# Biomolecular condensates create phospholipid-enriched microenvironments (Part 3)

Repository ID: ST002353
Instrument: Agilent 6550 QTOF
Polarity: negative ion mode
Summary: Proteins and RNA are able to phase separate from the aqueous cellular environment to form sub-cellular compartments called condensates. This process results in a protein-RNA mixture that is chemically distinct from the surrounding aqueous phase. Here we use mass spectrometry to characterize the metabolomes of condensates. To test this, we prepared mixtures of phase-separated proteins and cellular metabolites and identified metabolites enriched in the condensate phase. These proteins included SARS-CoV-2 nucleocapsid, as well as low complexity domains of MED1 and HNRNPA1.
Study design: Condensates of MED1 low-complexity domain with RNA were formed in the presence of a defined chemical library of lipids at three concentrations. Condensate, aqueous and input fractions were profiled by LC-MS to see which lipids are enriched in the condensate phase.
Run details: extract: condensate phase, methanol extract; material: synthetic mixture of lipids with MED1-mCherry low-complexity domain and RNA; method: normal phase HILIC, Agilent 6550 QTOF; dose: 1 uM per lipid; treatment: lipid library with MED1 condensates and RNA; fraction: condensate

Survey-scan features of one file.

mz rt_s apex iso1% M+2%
182.986 1054 5.1e3 - -
295.184 1054 5.1e3 - -
545.117 1054 5.1e3 - -
379.252 1054 4.6e3 - -
364.890 1054 4.4e3 - -
230.989 1054 4.1e3 - -
164.987 1054 3.2e3 - -
359.045 1055 1.8e4 27 -
286.912 1055 1.8e4 - -
364.929 1055 8.2e3 - -
293.891 1055 7.0e3 - -
100.934 1055 6.9e3 - -
249.973 1055 5.6e3 - -
208.142 1055 5.4e3 - -
233.980 1055 5.3e3 - -
250.149 1055 5.3e3 - -
277.968 1055 5.2e3 - -
358.995 1055 4.8e3 - -
281.137 1055 4.0e3 - -
105.017 1055 3.9e3 - -
575.129 1055 3.6e3 - -
543.102 1055 3.2e3 - -
144.993 1056 1.5e4 - -
73.029 1056 1.3e4 - -
294.890 1056 5.9e3 - -
373.062 1056 5.3e3 - -
499.151 1056 5.0e3 - -
234.978 1056 4.4e3 - -
325.198 1056 4.4e3 - -
183.003 1056 4.2e3 - -
430.834 1056 4.1e3 - -
562.114 1056 4.0e3 - -
281.174 1056 3.6e3 - -
313.931 1057 2.1e4 - -
370.868 1057 1.3e4 - -
130.945 1057 1.0e4 - -
354.945 1057 9.9e3 - -
368.963 1057 7.1e3 - -
278.184 1057 6.4e3 - -
300.967 1057 3.8e3 - -
415.109 1058 7.5e3 - -
130.995 1058 6.9e3 - -
142.996 1058 6.4e3 - -
227.040 1058 5.5e3 - -
391.908 1058 5.0e3 - -
252.096 1058 4.7e3 - -
179.071 1058 4.6e3 - -
171.102 1059 8.3e3 - -
197.081 1059 5.7e3 - -
351.221 1059 5.7e3 - -
250.146 1059 4.4e3 - -
352.857 1059 3.8e3 - -
315.930 1060 6.3e3 - -
72.993 1060 6.1e3 - -
279.159 1060 4.9e3 - -
138.021 1060 3.7e3 - -
132.924 1061 6.6e3 - -
115.076 1061 5.4e3 - -
297.170 1061 5.3e3 - -
337.235 1061 4.5e3 - -
192.991 1061 4.1e3 - -
331.152 1061 3.5e3 - -
157.087 1062 4.9e3 - -
137.027 1063 6.5e3 - -
134.992 1063 4.6e3 - -
96.977 1064 2.7e4 - -
306.907 1064 3.8e3 - -
110.994 1065 1.4e4 - -
167.071 1065 5.8e3 - -
211.098 1065 4.8e3 - -
185.155 1065 4.8e3 - -
241.109 1066 1.7e4 - -
395.244 1066 4.9e3 - -
369.192 1066 4.6e3 - -
346.036 1066 4.4e3 - -
294.981 1067 5.3e3 - -
182.986 1067 5.3e3 - -
427.013 1068 4.6e3 - -
194.090 1069 5.7e3 - -
182.964 1069 4.8e3 - -
129.092 1070 5.7e3 - -
113.993 1074 8.2e3 - -
225.023 1074 5.7e3 - -
95.980 1077 1.4e4 - -
252.133 1077 7.2e3 - -
308.191 1077 5.1e3 - -
140.208 1081 4.8e3 - -
263.012 1082 1.5e4 - -
306.027 1083 2.5e4 - -
315.066 1083 8.9e3 - -
427.017 1083 5.9e3 - -
422.994 1085 1.0e4 - -
277.028 1085 8.2e3 - -
284.268 1085 5.7e3 - -
521.035 1086 1.9e4 - -
194.090 1086 7.2e3 - -
176.984 1087 3.8e4 - -
340.993 1087 1.6e4 - -
195.139 1087 9.3e3 - -
225.143 1088 1.2e4 - -
418.967 1088 6.7e3 - -
375.178 1088 6.4e3 - -
439.032 1089 3.5e4 - -
213.038 1089 1.6e4 - -
249.149 1089 1.1e4 - -
390.036 1090 1.6e4 - -
388.030 1090 1.4e4 - -
655.420 1090 8.8e3 - -
307.028 1090 6.7e3 - -
522.951 1090 6.6e3 - -
513.068 1090 6.1e3 - -
195.066 1091 1.0e4 - -
219.103 1091 8.0e3 - -
251.129 1092 3.3e4 - -
181.009 1092 1.8e4 - -
440.035 1092 6.4e3 - -
127.001 1093 2.3e4 - -
258.989 1093 9.3e3 - -
469.029 1094 3.2e4 16 -
551.031 1094 1.2e4 - -
265.109 1094 1.1e4 - -
83.011 1094 8.5e3 - -
603.038 1094 7.7e3 - -
183.064 1095 9.8e3 - -
224.023 1096 2.6e4 - -
431.065 1096 1.1e4 - -
358.031 1096 9.8e3 - -
504.997 1096 7.8e3 - -
195.025 1097 1.2e4 - -
190.999 1098 9.1e3 - -
182.981 1098 5.4e3 - -
140.207 1098 5.2e3 - -
369.192 1099 5.8e3 - -
395.243 1099 5.6e3 - -
337.235 1099 5.2e3 - -
358.946 1100 1.6e4 - -
336.964 1100 1.4e4 - -
440.948 1100 1.1e4 - -
297.170 1100 6.3e3 - -
307.027 1100 6.2e3 - -
391.173 1101 1.6e4 - -
181.087 1101 7.7e3 - -
113.022 1102 3.3e4 - -
44.997 1102 1.5e4 - -
349.063 1103 2.9e4 - -
136.992 1103 1.6e4 - -
227.040 1105 5.8e3 - -
201.990 1106 1.2e4 - -
268.978 1107 7.2e3 - -
367.212 1109 1.2e4 - -
284.268 1109 4.9e3 - -
159.066 1110 4.8e3 - -
157.001 1111 1.7e4 - -
151.076 1111 5.1e3 - -
254.961 1114 3.3e4 - -
90.986 1116 1.7e4 - -
157.123 1117 9.4e3 - -
137.027 1117 6.2e3 - -
284.267 1117 6.0e3 - -
418.912 1118 7.3e3 - -
331.152 1118 4.4e3 - -
120.960 1120 7.0e3 - -
251.093 1121 2.7e4 - -
276.990 1121 8.3e3 - -
183.033 1122 6.0e3 - -
326.993 1122 5.7e3 - -
244.984 1123 1.6e4 - -
61.018 1123 1.6e4 - -
183.002 1123 4.3e3 - -
236.141 1124 1.7e4 - -
327.946 1124 6.9e3 - -
391.908 1124 5.6e3 - -
255.963 1124 5.0e3 - -
235.098 1124 4.7e3 - -
179.071 1125 5.7e3 - -
281.138 1125 5.1e3 - -
209.005 1125 4.3e3 - -
207.139 1126 3.2e4 - -
143.108 1126 8.1e3 - -
415.109 1126 7.2e3 - -
272.994 1127 4.8e3 - -
131.072 1127 4.3e3 - -
313.931 1128 2.2e4 - -
354.945 1128 1.3e4 - -
137.992 1128 1.2e4 - -
256.236 1128 8.0e3 - -
368.963 1128 8.0e3 - -
143.072 1128 7.9e3 - -
185.155 1128 6.0e3 - -
253.108 1128 5.4e3 - -
249.972 1128 5.2e3 - -
352.859 1128 5.2e3 - -
213.113 1128 4.4e3 - -
281.173 1128 4.1e3 - -
242.986 1129 3.3e4 - -
235.954 1129 2.2e4 - -
314.928 1129 2.2e4 33 -
68.996 1129 2.1e4 - -
129.056 1129 1.4e4 - -
194.989 1129 1.2e4 - -
